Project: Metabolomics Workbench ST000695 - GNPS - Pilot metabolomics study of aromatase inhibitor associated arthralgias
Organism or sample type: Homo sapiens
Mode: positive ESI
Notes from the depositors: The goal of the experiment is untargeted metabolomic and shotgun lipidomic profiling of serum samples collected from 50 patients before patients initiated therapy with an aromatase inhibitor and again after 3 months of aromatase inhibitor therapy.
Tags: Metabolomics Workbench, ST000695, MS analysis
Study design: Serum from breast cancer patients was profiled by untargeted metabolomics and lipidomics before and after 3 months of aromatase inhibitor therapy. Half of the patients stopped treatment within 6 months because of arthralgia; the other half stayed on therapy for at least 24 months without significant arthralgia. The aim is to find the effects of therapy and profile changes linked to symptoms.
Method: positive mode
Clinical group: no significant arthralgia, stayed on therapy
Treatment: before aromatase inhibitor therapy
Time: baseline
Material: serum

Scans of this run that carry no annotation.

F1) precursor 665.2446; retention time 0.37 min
S (50-100%): 315.115 443.120 529.172 587.176 616.407 647.196 656.386. M (10-50%): 315.080 333.090 629.188.

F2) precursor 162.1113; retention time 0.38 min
S (50-100%): 102.086 103.033 120.959. M (10-50%): 57.037 58.063 59.074 60.079 85.024.

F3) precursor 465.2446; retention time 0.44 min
S (50-100%): 465.247. M (10-50%): 136.940 218.943 300.948. W (0-10%): 120.966 202.970 284.973 366.982 382.960 383.001.

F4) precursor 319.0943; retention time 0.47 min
S (50-100%): 319.096. M (10-50%): 138.941. W (0-10%): 94.931 136.940 176.931 220.909 220.937 220.950 258.977 274.911.

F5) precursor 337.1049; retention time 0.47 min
S (50-100%): 337.107. M (10-50%): 138.933 176.875 178.874 254.907 254.976 279.091. W (0-10%): 201.044.

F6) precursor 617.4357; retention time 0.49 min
S (50-100%): 617.434. M (10-50%): 425.137. W (0-10%): 89.059 133.084 191.127 231.172 426.137 568.875 581.238 608.909.

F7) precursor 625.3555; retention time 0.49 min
S (50-100%): 625.356. W (0-10%): 89.058 117.090 133.086 145.120 409.165 425.137 616.438 616.919 623.414.

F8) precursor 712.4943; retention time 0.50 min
S (50-100%): 712.497. M (10-50%): 326.207 425.125 426.155. W (0-10%): 147.107 159.138.

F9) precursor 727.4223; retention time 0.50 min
S (50-100%): 727.421. W (0-10%): 87.082 89.060 133.085 147.108 340.248 425.136 427.137.

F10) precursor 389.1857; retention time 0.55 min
S (50-100%): 195.036. M (10-50%): 105.071 116.968 371.050 389.190. W (0-10%): 106.073 329.011.

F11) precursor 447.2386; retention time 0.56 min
S (50-100%): 447.242. M (10-50%): 59.064. W (0-10%): 59.090 60.066 105.069 106.078 195.036 411.275 411.305 430.196.

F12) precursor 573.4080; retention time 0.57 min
S (50-100%): 573.409. M (10-50%): 513.183 564.897. W (0-10%): 89.064 133.084 147.100 159.138 177.113 379.124 556.412.

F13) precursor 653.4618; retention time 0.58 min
S (50-100%): 653.462. M (10-50%): 437.195. W (0-10%): 89.061 120.089 159.137 219.173 237.082 433.239 453.162 644.947.

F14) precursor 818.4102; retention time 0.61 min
S (50-100%): 415.212. M (10-50%): 119.086 387.181 404.207 432.239 818.409. W (0-10%): 281.139.

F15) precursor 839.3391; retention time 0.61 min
S (50-100%): 453.168. M (10-50%): 425.134 839.342.

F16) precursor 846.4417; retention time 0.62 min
S (50-100%): 415.212. M (10-50%): 119.086 432.239 846.443. W (0-10%): 135.081 281.140.

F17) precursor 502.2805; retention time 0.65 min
S (50-100%): 502.281. M (10-50%): 88.078 415.212 485.353. W (0-10%): 70.069 119.086 135.080 413.337 449.361 485.380.

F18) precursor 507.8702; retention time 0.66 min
S (50-100%): 507.878. M (10-50%): 498.851 499.367. W (0-10%): 59.053 89.060 101.064 119.087 145.120 147.101 159.143.

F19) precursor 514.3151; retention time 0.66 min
S (50-100%): 514.317. M (10-50%): 100.113 415.212. W (0-10%): 83.087 119.087 135.081 159.136 281.137 454.160 497.367.

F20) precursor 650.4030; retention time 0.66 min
S (50-100%): 219.176 650.406. M (10-50%): 119.086 415.214. W (0-10%): 135.082 387.176 416.208 432.227 432.244.

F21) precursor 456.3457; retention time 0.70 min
S (50-100%): 456.352. M (10-50%): 439.327 447.823. W (0-10%): 59.052 89.061 133.086 145.122 159.137 203.164 403.320.

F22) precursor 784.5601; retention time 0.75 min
S (50-100%): 370.295 784.550. M (10-50%): 473.265. W (0-10%): 369.281 415.214.

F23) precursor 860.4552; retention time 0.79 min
S (50-100%): 429.227 446.252. M (10-50%): 415.213 437.191 474.270 860.460. W (0-10%): 119.086 432.240 445.242.

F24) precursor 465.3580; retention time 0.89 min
S (50-100%): 448.211. M (10-50%): 354.191 447.349 465.357. W (0-10%): 59.065 165.029 195.038 392.142 401.345 429.329.

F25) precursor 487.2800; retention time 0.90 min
S (50-100%): 487.281. M (10-50%): 59.063. W (0-10%): 100.113 195.034 232.984 279.240 427.146 452.375 469.321.

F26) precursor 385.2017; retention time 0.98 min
S (50-100%): 133.065. M (10-50%): 251.126. W (0-10%): 251.140 340.201 368.262.

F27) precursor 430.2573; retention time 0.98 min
S (50-100%): 133.065 251.129 430.259. M (10-50%): 279.121 385.200 413.204. W (0-10%): 119.084 413.167.

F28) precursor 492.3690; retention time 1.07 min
S (50-100%): 184.074 363.176 475.291 492.365. M (10-50%): 104.111 251.044 307.107 419.232 475.228 483.845.

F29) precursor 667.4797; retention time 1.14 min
S (50-100%): 667.479. M (10-50%): 658.963. W (0-10%): 59.051 133.081 145.127 173.155 191.124 203.168 570.446 650.317.

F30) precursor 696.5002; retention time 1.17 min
S (50-100%): 696.497. M (10-50%): 358.217 687.970. W (0-10%): 59.051 101.096 159.143 177.108 191.124 203.164 205.146.
